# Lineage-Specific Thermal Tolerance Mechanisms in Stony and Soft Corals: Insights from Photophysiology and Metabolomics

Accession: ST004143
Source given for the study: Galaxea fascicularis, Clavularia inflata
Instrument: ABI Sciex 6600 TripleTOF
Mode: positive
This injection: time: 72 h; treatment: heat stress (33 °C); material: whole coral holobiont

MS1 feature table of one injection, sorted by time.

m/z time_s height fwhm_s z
331.263 103 4.1e6 5 -
99.067 103 3.0e6 60 -
128.107 103 2.4e6 82 -
107.060 103 1.9e6 75 -
85.051 103 1.9e6 59 -
112.051 103 1.2e6 52 -
303.268 103 1.1e6 6 -
112.112 103 1.0e6 11 -
165.102 103 1.0e6 34 -
225.088 103 9.1e5 5 -
111.075 103 8.5e5 4 -
162.066 103 8.3e5 17 -
84.286 104 3.2e6 5 -
804.620 104 3.1e6 28 -
125.071 104 2.9e6 100 -
178.098 104 1.6e6 77 -
194.154 104 1.4e6 67 -
164.107 104 1.3e6 6 -
955.544 104 9.4e5 6 -
811.641 104 9.3e5 6 -
536.292 104 8.4e5 11 -
153.077 104 8.2e5 13 -
102.091 105 3.9e6 50 -
450.379 105 1.5e6 6 -
187.080 105 1.4e6 13 -
103.050 105 1.2e6 61 -
191.104 105 8.3e5 3 -
568.382 105 8.5e6 7 1
740.559 105 5.1e6 33 -
151.098 105 2.0e6 77 -
87.176 105 1.1e6 25 -
202.134 105 9.6e5 14 -
389.353 105 9.6e5 7 -
586.371 105 9.5e5 14 -
101.107 105 9.4e5 7 -
127.059 105 9.4e5 10 -
711.561 105 8.6e5 9 -
127.039 105 8.4e5 5 -
776.604 106 6.0e6 25 -
766.537 106 1.4e6 38 -
796.584 107 3.1e6 15 1
152.093 107 1.0e6 9 -
403.284 107 5.6e6 7 1
781.556 107 5.1e6 37 -
743.578 107 5.0e6 31 -
294.279 107 3.6e6 5 -
582.364 107 2.2e6 7 -
311.237 107 1.6e6 8 -
532.384 107 1.4e6 8 -
97.076 108 1.3e7 35 -
774.594 108 8.6e6 25 -
109.076 108 7.9e6 34 -
777.609 108 2.7e6 23 1
155.082 108 9.7e5 6 -
149.071 108 9.0e5 9 -
125.082 109 7.5e6 36 -
159.092 109 2.6e6 24 -
432.280 109 1.2e6 11 -
905.595 109 8.8e5 9 -
108.056 109 5.6e6 133 -
814.627 109 3.1e6 38 -
191.154 109 1.2e6 61 -
312.290 109 1.1e6 6 -
180.113 109 1.1e6 55 -
682.563 109 8.2e5 3 -
678.471 109 8.0e5 9 -
377.269 110 7.0e6 6 1
267.211 110 1.4e6 6 -
385.143 110 1.2e6 7 -
796.525 110 1.0e6 6 -
212.118 110 9.8e5 26 -
791.575 110 8.9e5 18 -
100.087 110 8.6e5 10 -
742.575 111 1.1e7 35 -
285.221 111 2.9e6 7 -
556.348 111 2.4e6 9 1
661.467 111 2.4e6 18 1
768.554 111 1.8e6 20 -
770.565 111 1.8e6 11 -
754.537 111 1.7e6 12 -
627.535 111 1.3e6 17 -
177.088 111 1.3e6 24 -
730.573 111 1.2e6 26 -
177.066 111 9.4e5 24 -
772.577 111 1.1e7 20 1
280.263 111 6.3e6 5 1
260.113 111 4.1e6 8 -
86.060 111 2.3e6 32 -
121.101 111 1.5e6 7 -
116.071 111 1.0e6 4 -
438.145 111 8.2e5 7 -
87.400 112 2.3e6 26 -
298.274 112 2.1e6 7 -
117.070 112 1.8e6 9 -
88.076 112 1.7e6 58 -
245.226 112 1.6e6 4 -
355.284 112 1.2e6 4 -
347.222 112 1.2e6 5 -
335.258 112 1.2e6 8 -
189.089 112 1.1e6 10 -
